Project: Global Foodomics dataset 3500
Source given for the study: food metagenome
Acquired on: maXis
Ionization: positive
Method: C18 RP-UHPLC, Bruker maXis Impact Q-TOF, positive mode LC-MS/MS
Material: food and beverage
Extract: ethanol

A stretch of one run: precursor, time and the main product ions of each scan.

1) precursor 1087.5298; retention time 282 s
[
1087.527 = 100
1085.515 = 16
1069.502 = 4
135.003 = 4
]

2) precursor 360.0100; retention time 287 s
[
178.057 = 6
177.054 = 100
166.049 = 23
149.061 = 19
148.904 = 5
146.032 = 7
145.029 = 95
133.028 = 5
117.033 = 17
90.979 = 5
89.040 = 5
]

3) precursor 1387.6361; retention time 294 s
[
755.417 = 5
594.372 = 7
593.369 = 16
575.360 = 6
471.172 = 6
432.319 = 26
431.316 = 100
414.311 = 15
413.305 = 54
395.299 = 6
325.114 = 7
309.118 = 15
273.097 = 6
271.207 = 12
253.194 = 6
163.059 = 8
147.065 = 13
129.054 = 6
]

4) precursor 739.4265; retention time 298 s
[
644.006 = 8
497.188 = 4
433.314 = 5
432.321 = 33
431.318 = 77
414.308 = 19
413.306 = 69
411.285 = 6
395.292 = 10
356.266 = 6
355.260 = 18
272.210 = 15
271.206 = 100
269.195 = 6
254.197 = 4
253.197 = 16
147.064 = 6
129.052 = 5
]

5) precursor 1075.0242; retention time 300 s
[
939.461 = 15
924.464 = 13
923.467 = 35
901.475 = 24
883.474 = 20
777.402 = 16
755.419 = 33
615.354 = 19
593.367 = 19
432.319 = 30
431.316 = 100
414.307 = 15
413.305 = 50
271.206 = 33
253.195 = 43
147.065 = 36
145.051 = 16
129.055 = 19
]

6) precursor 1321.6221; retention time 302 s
[
1321.611 = 6
1304.583 = 6
893.418 = 11
892.422 = 34
678.319 = 8
644.302 = 15
626.290 = 8
559.278 = 6
558.281 = 6
557.272 = 14
531.253 = 25
431.212 = 23
430.211 = 100
429.223 = 8
372.191 = 8
334.150 = 7
333.153 = 17
284.135 = 15
]

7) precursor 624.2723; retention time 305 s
[
622.029 = 100
558.017 = 4
540.007 = 11
477.990 = 4
475.994 = 2
455.988 = 2
393.971 = 3
]

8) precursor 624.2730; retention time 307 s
[
622.029 = 100
558.017 = 3
540.007 = 10
477.990 = 4
475.993 = 2
393.971 = 2
]

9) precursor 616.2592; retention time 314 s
[
558.018 = 39
540.009 = 100
477.991 = 43
475.996 = 32
457.979 = 13
455.990 = 30
435.984 = 6
415.971 = 8
413.977 = 19
393.974 = 34
371.972 = 7
351.960 = 8
331.954 = 14
329.960 = 6
291.944 = 7
290.007 = 10
269.937 = 9
191.959 = 7
]

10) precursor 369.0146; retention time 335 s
[
358.106 = 29
357.096 = 35
344.090 = 5
343.081 = 100
342.074 = 5
340.098 = 17
339.089 = 16
329.101 = 37
327.083 = 19
315.087 = 18
314.078 = 6
313.067 = 5
312.102 = 28
311.092 = 13
310.086 = 7
297.078 = 8
181.014 = 6
151.040 = 6
]

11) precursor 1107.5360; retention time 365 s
[
1107.534 = 100
523.125 = 12
]

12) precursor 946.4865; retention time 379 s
[
946.486 = 100
835.411 = 4
423.358 = 2
362.077 = 5
361.075 = 38
343.064 = 5
299.081 = 3
281.063 = 3
269.059 = 2
267.120 = 2
185.041 = 2
]

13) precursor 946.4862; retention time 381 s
[
946.488 = 100
361.074 = 42
261.018 = 9
]

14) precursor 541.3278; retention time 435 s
[
541.328 = 4
539.318 = 49
486.269 = 19
485.263 = 100
441.245 = 2
340.293 = 2
339.291 = 17
146.982 = 22
104.107 = 37
86.097 = 5
]

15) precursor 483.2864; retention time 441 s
[
483.288 = 100
465.280 = 6
409.223 = 5
353.229 = 6
340.328 = 7
313.274 = 79
173.022 = 6
]

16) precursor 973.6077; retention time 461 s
[
631.489 = 14
615.491 = 10
614.486 = 42
613.482 = 100
596.473 = 9
595.474 = 17
521.433 = 5
354.274 = 6
353.269 = 13
338.278 = 5
337.275 = 15
336.262 = 15
335.259 = 73
333.242 = 13
261.220 = 19
259.205 = 10
243.207 = 5
241.193 = 5
]

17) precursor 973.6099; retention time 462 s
[
632.498 = 5
631.489 = 10
615.492 = 15
614.488 = 40
613.481 = 100
596.476 = 10
595.471 = 18
521.439 = 6
353.269 = 15
338.284 = 6
337.272 = 22
336.259 = 13
335.259 = 52
333.246 = 6
261.223 = 31
259.206 = 10
173.126 = 6
109.103 = 6
]

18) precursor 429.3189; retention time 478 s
[
429.318 = 100
312.303 = 5
311.294 = 17
123.080 = 4
90.978 = 4
]

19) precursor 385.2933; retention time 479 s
[
385.293 = 100
325.324 = 4
324.327 = 17
]

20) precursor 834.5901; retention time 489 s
[
834.599 = 12
832.507 = 7
832.001 = 17
831.503 = 23
777.557 = 4
649.508 = 5
577.516 = 6
575.502 = 11
207.998 = 7
185.080 = 8
184.074 = 100
146.982 = 10
]

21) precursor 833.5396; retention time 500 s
[
833.535 = 20
775.522 = 5
651.531 = 7
577.525 = 5
185.079 = 5
184.074 = 100
146.983 = 5
]

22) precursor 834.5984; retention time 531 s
[
834.598 = 26
832.593 = 3
777.542 = 3
776.529 = 4
775.528 = 14
723.526 = 2
653.480 = 3
652.540 = 9
651.531 = 10
649.515 = 2
629.547 = 5
577.520 = 7
575.501 = 4
185.080 = 4
184.074 = 100
146.984 = 16
124.999 = 3
86.096 = 4
]

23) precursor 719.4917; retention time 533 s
[
719.490 = 100
717.461 = 3
716.960 = 5
716.455 = 11
579.522 = 2
577.517 = 3
310.920 = 1
308.299 = 1
226.953 = 1
184.073 = 1
120.968 = 1
]

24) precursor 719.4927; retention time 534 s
[
719.492 = 100
717.461 = 2
716.963 = 3
716.450 = 2
578.514 = 2
577.529 = 2
438.285 = 1
308.296 = 1
184.075 = 3
]

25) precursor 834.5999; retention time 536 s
[
834.608 = 18
832.576 = 5
782.571 = 3
776.524 = 8
775.527 = 16
747.490 = 3
652.539 = 4
651.531 = 15
630.558 = 3
629.552 = 3
578.530 = 2
577.513 = 6
185.077 = 4
184.074 = 100
146.982 = 14
86.099 = 3
]

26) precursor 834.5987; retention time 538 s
[
834.597 = 24
832.586 = 4
782.571 = 2
776.523 = 8
775.529 = 9
773.512 = 2
652.537 = 8
651.535 = 13
649.509 = 3
629.545 = 2
577.518 = 4
575.496 = 4
207.999 = 2
185.079 = 5
184.073 = 100
146.983 = 15
104.107 = 2
86.096 = 4
]

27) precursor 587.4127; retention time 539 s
[
587.412 = 100
584.390 = 2
558.016 = 3
311.296 = 2
227.166 = 2
200.953 = 2
123.043 = 2
]

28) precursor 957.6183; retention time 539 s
[
617.507 = 13
616.505 = 36
615.499 = 89
598.494 = 13
597.489 = 25
353.273 = 11
339.285 = 6
338.278 = 20
337.273 = 100
336.260 = 18
335.257 = 57
282.279 = 5
263.240 = 5
261.221 = 27
243.209 = 9
149.133 = 6
147.117 = 6
109.102 = 6
]

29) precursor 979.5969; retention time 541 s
[
979.596 = 100
817.541 = 1
782.559 = 1
700.355 = 2
699.359 = 3
684.373 = 1
683.360 = 3
600.502 = 1
599.514 = 1
577.513 = 2
576.508 = 2
575.503 = 4
347.089 = 1
308.295 = 1
307.282 = 3
306.279 = 12
282.277 = 2
146.981 = 1
]

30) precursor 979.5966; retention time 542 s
[
979.597 = 100
976.603 = 2
782.564 = 2
700.362 = 2
699.349 = 4
684.359 = 1
683.369 = 3
599.501 = 2
578.520 = 1
577.522 = 2
576.504 = 3
575.502 = 10
309.299 = 2
308.295 = 2
307.283 = 7
306.280 = 26
304.263 = 2
282.282 = 3
]
